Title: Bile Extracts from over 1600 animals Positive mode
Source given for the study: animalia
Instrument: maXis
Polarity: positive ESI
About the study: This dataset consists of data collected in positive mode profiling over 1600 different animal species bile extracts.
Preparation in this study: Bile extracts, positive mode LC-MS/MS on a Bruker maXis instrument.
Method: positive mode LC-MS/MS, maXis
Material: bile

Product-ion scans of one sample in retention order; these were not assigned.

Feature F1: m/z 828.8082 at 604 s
INTENSE, above 40% of base peak	226.9520 216.9229
MODERATE, 10-40%	420.8840 362.9272 354.8933 352.8900 294.9346 158.9655
FAINT, below 10%	826.2526 488.8651 430.8972 422.8831 421.8924 420.8261 410.8628 362.9045 284.8894 227.9484 218.9240 218.8945 216.8866 135.0057

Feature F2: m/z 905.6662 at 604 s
INTENSE, above 40% of base peak	905.6677 226.9494
MODERATE, 10-40%	430.9083 362.9265 294.9420 216.9200 158.9643 158.9454
FAINT, below 10%	596.8578 498.8705 454.8804 430.8395 422.8861 420.8811 370.0152 363.9353 312.0362 302.9720 286.8878 270.9891 218.9109 176.0671

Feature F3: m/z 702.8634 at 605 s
INTENSE, above 40% of base peak	226.9512
MODERATE, 10-40%	362.9231 216.9221 158.9631
FAINT, below 10%	700.5936 569.4598 430.9081 363.9470 347.0142 300.9782 295.9517 294.9355 284.9203 228.9501 227.9527 227.0044 226.8907 218.8994 200.9507 176.0673 151.0695 107.9653

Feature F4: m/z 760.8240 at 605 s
INTENSE, above 40% of base peak	226.9510 216.9231
MODERATE, 10-40%	352.8983 294.9338 218.9212 158.9635
FAINT, below 10%	450.3039 422.8846 420.8712 362.9307 362.9003 354.8876 353.8989 286.9975 286.9187 284.9143 280.9958 226.8974 213.1433 200.9502 195.1011 175.0359

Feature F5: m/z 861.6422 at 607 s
INTENSE, above 40% of base peak	861.6544
MODERATE, 10-40%	352.8985 226.9498 216.9252 216.9059 200.9430 135.0023
FAINT, below 10%	859.5271 455.8813 394.8799 387.0262 386.8933 342.8611 270.9838 268.9719 260.9379 255.1400 199.1261 199.0427 192.9204 176.0576 158.9674

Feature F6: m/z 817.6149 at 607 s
INTENSE, above 40% of base peak	817.6179 226.9492 216.9198
MODERATE, 10-40%	352.8988 270.9765 218.9291 158.9648
FAINT, below 10%	815.5931 815.5062 683.4406 546.8348 530.9167 418.9874 410.8531 354.8970 352.8448 344.8666 341.0059 284.9086 274.8842 206.8983 200.9540

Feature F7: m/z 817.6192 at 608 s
INTENSE, above 40% of base peak	817.6180 226.9519
MODERATE, 10-40%	352.8896 342.8753 216.9223 158.9645
FAINT, below 10%	815.5123 685.4804 685.4301 478.8476 410.8530 394.8919 362.9381 362.9069 344.8692 294.9442 284.9062 227.9415 218.9162 216.8746 200.9489 135.0018

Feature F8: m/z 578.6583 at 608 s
INTENSE, above 40% of base peak	578.6543
FAINT, below 10%	501.4533 327.1109 296.3240 284.2956 248.8779 241.0619 226.9389 217.9257 176.0671 158.9623

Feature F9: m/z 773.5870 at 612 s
INTENSE, above 40% of base peak	773.5870 226.9502
MODERATE, 10-40%	362.9293 216.9227 158.9630
FAINT, below 10%	771.4631 567.4509 554.4434 553.4716 433.0113 430.9171 352.8810 294.9448 294.9118 270.9878 241.0714 228.9571 227.9381 175.0386 162.0530 135.0031 110.0732

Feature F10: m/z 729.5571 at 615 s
INTENSE, above 40% of base peak	729.5627
MODERATE, 10-40%	727.4563 686.4123 685.4321 226.9521
FAINT, below 10%	727.6034 727.4166 687.4465 685.5339 362.9282 352.8846 317.2034 301.1823 252.9650 226.8615 218.9207 216.9253 184.9868 161.9892 158.9659 148.9273 135.0024

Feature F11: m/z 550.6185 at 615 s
INTENSE, above 40% of base peak	550.6176
MODERATE, 10-40%	218.9227
FAINT, below 10%	296.2467 286.9785 226.9473 218.0707 216.9214 208.8892 182.1661 158.9565 135.0029 132.9916

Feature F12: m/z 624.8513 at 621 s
INTENSE, above 40% of base peak	622.0211 226.9501 216.9199 158.9643
MODERATE, 10-40%	623.0287 621.9167 540.0085 539.9691 477.9886 227.9559 218.9176
FAINT, below 10%	558.0132 516.2375 476.0016 475.9607 393.9555 352.8993 267.9424 226.9022 222.9850 215.9692 200.9604

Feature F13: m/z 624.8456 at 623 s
INTENSE, above 40% of base peak	622.0308 226.9501 216.9249 158.9635
MODERATE, 10-40%	623.0327 539.9890 476.0034 218.9200 200.9510
FAINT, below 10%	621.9241 557.9893 516.2361 477.9662 415.9761 393.9588 352.9568 352.8914 331.9555 294.9391 284.9015 227.9452 158.9374

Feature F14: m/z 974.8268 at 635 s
INTENSE, above 40% of base peak	430.9112 362.9239 226.9497
MODERATE, 10-40%	498.8980 294.9296 216.9177 158.9642
FAINT, below 10%	769.5839 702.8486 567.8866 566.8974 566.8496 431.9400 431.9151 430.8231 298.0114 295.9427 270.9785 243.9379 227.9510 226.8847 218.9206

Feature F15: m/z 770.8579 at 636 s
INTENSE, above 40% of base peak	226.9518
MODERATE, 10-40%	362.9254 294.9427 158.9642
FAINT, below 10%	631.4701 430.9098 363.9315 294.9015 228.9581 227.9598 216.9224 176.0690 162.0568

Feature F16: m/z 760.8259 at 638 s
INTENSE, above 40% of base peak	226.9510 216.9220
MODERATE, 10-40%	352.8979 218.9199 200.9537 158.9658
FAINT, below 10%	758.6298 757.6566 486.9810 430.8875 420.8815 362.9190 354.9917 354.8969 311.2690 294.9328 284.9183 276.9417 270.9756 168.9752 162.0557 158.9405

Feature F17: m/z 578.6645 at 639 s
INTENSE, above 40% of base peak	578.6583
MODERATE, 10-40%	158.9640
FAINT, below 10%	575.4608 375.2681 317.2102 299.1927 283.2634 257.0789 176.0676 176.0279 172.9753 134.0184

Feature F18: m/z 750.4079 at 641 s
INTENSE, above 40% of base peak	711.3804 710.3826 709.3818
MODERATE, 10-40%	712.3821
FAINT, below 10%	750.4099 713.3831 709.1871 693.3405 226.9521 216.9196 158.9560

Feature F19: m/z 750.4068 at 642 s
INTENSE, above 40% of base peak	711.3776 710.3829 709.3782
MODERATE, 10-40%	712.3816
FAINT, below 10%	713.3887 710.2520 709.1871 693.3475 226.9493 216.9195

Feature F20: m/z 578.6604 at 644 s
INTENSE, above 40% of base peak	578.6588
FAINT, below 10%	315.1995 304.9828 299.3702 298.3468 298.0242 283.2659 255.2299 226.9552 220.9122 158.9712

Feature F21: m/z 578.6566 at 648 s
INTENSE, above 40% of base peak	578.6576
FAINT, below 10%	373.1223 361.2399 326.3799 322.1729 240.9507 226.9469 218.9138 174.0183 125.0762

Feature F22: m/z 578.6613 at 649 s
INTENSE, above 40% of base peak	578.6603
MODERATE, 10-40%	226.9493
FAINT, below 10%	575.4902 306.0660 305.0032 301.1452 238.9474 172.0332 158.8498 132.9769

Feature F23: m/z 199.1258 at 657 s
INTENSE, above 40% of base peak	181.1153
MODERATE, 10-40%	182.1194 181.0908 169.0707 169.0406 154.0549
FAINT, below 10%	186.0858 183.0959 171.0815 170.0626 169.1367 111.0379 98.0579

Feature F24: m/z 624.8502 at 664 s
INTENSE, above 40% of base peak	622.0190 226.9473 216.9226 158.9645
MODERATE, 10-40%	623.0394 622.9642 621.9511 539.9960 476.0049 393.9619 218.9177
FAINT, below 10%	622.4184 558.0016 477.9731 455.9874 354.9603 351.1417 284.9083 236.9384 160.0360 149.0228 134.9931

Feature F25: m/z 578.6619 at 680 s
INTENSE, above 40% of base peak	373.2219 326.3687 309.2656 306.8740 243.9346 238.9387 217.0822 175.9359 175.0291 170.9679 158.9607 106.9531
MODERATE, 10-40%	301.1255 298.3346

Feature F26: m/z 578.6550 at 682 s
INTENSE, above 40% of base peak	474.0951 326.3570 298.3290 271.9683 241.0722 226.9546 158.9633

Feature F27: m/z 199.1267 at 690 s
INTENSE, above 40% of base peak	181.1168
MODERATE, 10-40%	182.1142 182.0929 169.0789
FAINT, below 10%	138.0586 116.0146

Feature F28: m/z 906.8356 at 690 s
INTENSE, above 40% of base peak	226.9510
MODERATE, 10-40%	430.9131 362.9222 294.9378 158.9670
FAINT, below 10%	635.3379 634.8585 566.8869 566.8665 501.9880 498.8953 431.9327 431.8878 361.0994 312.0368 298.0298 292.9629 256.9581 228.9549 227.9552 158.9285

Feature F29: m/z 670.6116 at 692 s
INTENSE, above 40% of base peak	670.6061
MODERATE, 10-40%	312.2971 226.9504
FAINT, below 10%	487.3439 400.9709 329.9843 313.2827 311.3022 311.2698 283.2640 201.0047 200.9509 158.9666 134.9888

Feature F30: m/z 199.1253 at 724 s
INTENSE, above 40% of base peak	181.1134
MODERATE, 10-40%	183.1124 182.1155 169.0741
FAINT, below 10%	199.1228 186.1212 182.0959 170.0852 169.0455 159.0675 153.0821 153.0558 144.0590 139.1163 123.0344 106.0661 103.0515

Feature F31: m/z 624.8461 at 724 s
INTENSE, above 40% of base peak	622.0251 226.9517 216.9197 158.9637
MODERATE, 10-40%	623.0190 621.9476 539.9905 218.9170 200.9478
FAINT, below 10%	622.9517 558.0145 478.0047 477.9607 475.9774 393.9778 353.9104 336.8968 286.9951 282.9847 267.9394 203.0015 147.9904

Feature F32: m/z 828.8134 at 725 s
INTENSE, above 40% of base peak	226.9478 216.9218
MODERATE, 10-40%	362.9320 354.8981 352.8930 218.9216 158.9615
FAINT, below 10%	488.8524 430.9255 420.8915 420.8666 404.9068 355.0603 285.0040 270.9641 264.9373 228.9639 226.8948 218.8912 200.9561 174.9603 135.0075

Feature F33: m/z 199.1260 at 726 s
INTENSE, above 40% of base peak	181.1136
MODERATE, 10-40%	182.1158 169.0787
FAINT, below 10%	183.1006 173.0379 171.0735 170.0833 169.0390 169.0216 155.0188 154.0548 153.0802 153.0516 153.0091 150.9737 123.0344 111.0894

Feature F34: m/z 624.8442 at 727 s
INTENSE, above 40% of base peak	622.0297 226.9478 216.9219
MODERATE, 10-40%	623.0170 540.0044 218.9138 200.9561 158.9622
FAINT, below 10%	622.9626 621.9086 558.0260 539.9003 477.9807 475.9562 455.9850 393.9781 352.8813 336.9525 269.9276 227.9625 217.9251 135.0063

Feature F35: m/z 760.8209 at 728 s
INTENSE, above 40% of base peak	226.9508 216.9210
MODERATE, 10-40%	352.8961 218.9178 200.9520 158.9610
FAINT, below 10%	475.3160 422.8830 421.8105 420.8847 362.9222 354.8880 295.9521 294.9396 294.9149 284.9131 270.9843 243.9437 228.9513 226.8742 217.9253 184.0785

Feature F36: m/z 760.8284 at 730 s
INTENSE, above 40% of base peak	226.9502 216.9187
MODERATE, 10-40%	352.8940 294.9424 200.9488 184.0712 158.9622
FAINT, below 10%	430.9061 422.8341 420.8750 362.9211 354.8813 342.8785 294.8897 284.8986 270.9479 226.8991 218.9184 206.8856 200.9194 185.0768 158.9220

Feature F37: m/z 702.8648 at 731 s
INTENSE, above 40% of base peak	226.9520
MODERATE, 10-40%	184.0733 158.9656
FAINT, below 10%	430.9119 362.9197 294.9388 243.9396 228.9581 227.9557 218.9065 216.9247

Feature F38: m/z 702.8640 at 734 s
INTENSE, above 40% of base peak	226.9505
MODERATE, 10-40%	362.9254 158.9628
FAINT, below 10%	430.9133 294.9366 227.9552 184.0728

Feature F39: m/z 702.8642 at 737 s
INTENSE, above 40% of base peak	226.9505
MODERATE, 10-40%	362.9254 158.9634
FAINT, below 10%	430.9118 294.9377 227.9518 184.0695

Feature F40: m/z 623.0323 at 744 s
INTENSE, above 40% of base peak	623.0331 540.0076
MODERATE, 10-40%	558.0173 541.0034 477.9886 475.9915 455.9846 413.9662 393.9653 331.9558
FAINT, below 10%	559.0210 457.9888 455.9314 415.9707 353.9489 351.9600 329.9567 309.9512 289.9301 287.9427 269.9417 204.9712

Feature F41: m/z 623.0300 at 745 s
INTENSE, above 40% of base peak	623.0320 540.0065
MODERATE, 10-40%	558.0141 541.0105 477.9858 475.9901 455.9800 415.9702 413.9782 393.9687 351.9599 331.9509 289.9444
FAINT, below 10%	478.9765 414.9664 354.9446 333.9411 329.9575 311.9424 291.9366 274.9316 269.9322

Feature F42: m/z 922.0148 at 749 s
INTENSE, above 40% of base peak	922.0207
MODERATE, 10-40%	301.1359
FAINT, below 10%	878.8118 823.9619 789.9787 731.1821 587.7040 424.7633 302.1446 295.9078 294.8688 287.0226 282.8884 216.8895 210.9210 188.8920

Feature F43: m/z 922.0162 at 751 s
INTENSE, above 40% of base peak	922.0140
MODERATE, 10-40%	301.1379
FAINT, below 10%	840.7922 824.5311 803.1022 790.0032 789.9533 741.9117 602.0236 354.8256 324.9104 302.1261 301.0794 292.8300 286.8763 264.8759 262.9290 159.0925

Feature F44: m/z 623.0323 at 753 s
INTENSE, above 40% of base peak	623.0347 540.0073 477.9904
MODERATE, 10-40%	558.0190 541.0123 475.9963 455.9891 415.9730 413.9769 393.9678 331.9535
FAINT, below 10%	478.9930 457.9842 411.9819 395.9639 353.9523 351.9566 290.9311 289.9425 287.9494 269.9342 125.9900

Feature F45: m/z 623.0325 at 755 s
INTENSE, above 40% of base peak	623.0336 540.0046 477.9906
MODERATE, 10-40%	558.0173 541.0051 475.9913 455.9874 415.9752 413.9747 393.9705 331.9518
FAINT, below 10%	559.0239 478.9795 457.9832 395.9666 353.9527 351.9551 291.9421 290.9228 289.9415 287.9432 269.9326

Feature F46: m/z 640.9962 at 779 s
INTENSE, above 40% of base peak	603.0510 602.0163 306.8857
MODERATE, 10-40%	604.0393

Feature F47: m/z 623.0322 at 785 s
INTENSE, above 40% of base peak	623.0317 540.0052
MODERATE, 10-40%	558.0168 541.0082 477.9882 475.9921 455.9871 415.9713 413.9766 393.9711 331.9541
FAINT, below 10%	559.0263 478.9864 457.9826 395.9649 373.9612 353.9535 351.9621 290.9294 289.9447 287.9498 269.9352

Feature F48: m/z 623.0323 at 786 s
INTENSE, above 40% of base peak	623.0301 540.0043 477.9880
MODERATE, 10-40%	558.0161 541.0094 475.9956 455.9870 415.9711 413.9771 393.9684 351.9601 331.9513
FAINT, below 10%	559.0203 478.9814 457.9851 373.9630 353.9523 333.9489 329.9578 290.9251 289.9435 287.9468

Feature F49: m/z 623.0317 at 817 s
INTENSE, above 40% of base peak	623.0314 540.0051 477.9891
MODERATE, 10-40%	558.0179 541.0097 475.9942 455.9881 415.9707 413.9771 393.9709 331.9540
FAINT, below 10%	478.9875 457.9836 373.9633 353.9519 351.9596 333.9473 291.9352 290.9267 289.9390 287.9447 269.9351

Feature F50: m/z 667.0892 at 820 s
INTENSE, above 40% of base peak	622.0300
MODERATE, 10-40%	623.0341 540.0105
FAINT, below 10%	624.0227 622.9350 602.0317 558.0132 477.9953 455.9703 291.9369

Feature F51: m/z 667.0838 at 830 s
INTENSE, above 40% of base peak	622.0316
MODERATE, 10-40%	623.0356 539.9994
FAINT, below 10%	624.0357 621.9152 621.8738 558.0245 477.9872 415.9585
